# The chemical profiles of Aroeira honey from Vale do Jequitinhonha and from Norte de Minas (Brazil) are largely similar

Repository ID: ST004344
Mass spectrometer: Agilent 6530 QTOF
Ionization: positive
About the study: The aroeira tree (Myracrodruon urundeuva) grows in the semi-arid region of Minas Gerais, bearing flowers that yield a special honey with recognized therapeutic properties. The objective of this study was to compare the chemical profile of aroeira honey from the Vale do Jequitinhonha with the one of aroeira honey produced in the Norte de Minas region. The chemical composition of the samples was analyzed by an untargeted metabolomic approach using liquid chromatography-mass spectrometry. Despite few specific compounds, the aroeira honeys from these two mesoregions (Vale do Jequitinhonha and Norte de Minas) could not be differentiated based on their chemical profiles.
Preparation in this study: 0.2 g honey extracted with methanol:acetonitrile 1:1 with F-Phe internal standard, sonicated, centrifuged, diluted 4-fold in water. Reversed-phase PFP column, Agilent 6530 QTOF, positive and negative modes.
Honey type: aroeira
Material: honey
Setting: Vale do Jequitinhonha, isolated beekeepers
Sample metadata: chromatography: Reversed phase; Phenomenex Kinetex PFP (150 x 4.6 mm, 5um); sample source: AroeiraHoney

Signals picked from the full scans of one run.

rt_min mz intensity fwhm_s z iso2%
7.08 335.124 2.4e3 4 - -
7.08 260.095 1.3e3 4 - -
7.09 244.940 1.9e3 5 - -
7.09 136.075 2.2e3 5 - -
7.09 428.192 2.0e3 13 - -
7.09 367.148 1.1e3 7 - -
7.10 243.941 1.1e3 22 - -
7.11 398.181 2.2e3 5 1 -
7.11 203.082 1.7e3 5 - -
7.11 154.974 1.2e3 14 - -
7.12 152.980 1.5e3 21 - -
7.12 134.062 1.1e3 5 - -
7.12 339.103 1.1e3 8 - -
7.12 243.113 1.1e3 4 - -
7.13 203.079 1.8e3 5 - -
7.13 501.158 1.7e3 4 - -
7.14 189.102 1.5e3 4 - -
7.14 151.087 1.4e3 4 - -
7.14 261.127 1.1e3 5 - -
7.14 134.096 4.1e3 16 - -
7.14 107.049 1.9e3 6 - -
7.14 513.377 1.5e3 5 - -
7.14 529.152 1.2e3 3 1 -
7.14 138.965 1.1e3 4 - -
7.16 331.130 3.2e3 4 - -
7.16 512.374 2.2e3 6 - -
7.16 276.122 2.1e3 5 - -
7.16 122.969 1.6e3 5 - -
7.17 349.139 2.7e3 5 - -
7.17 217.103 2.6e3 7 - -
7.17 484.254 1.4e3 6 - -
7.17 140.959 1.1e3 5 - -
7.18 306.131 3.4e3 15 1 -
7.18 339.106 1.9e3 10 - -
7.20 345.107 1.7e3 6 - -
7.20 141.000 1.5e3 9 - -
7.20 382.148 1.3e3 29 - -
7.20 193.930 1.4e3 11 - -
7.20 231.082 1.3e3 8 - -
7.20 299.114 1.1e3 5 - -
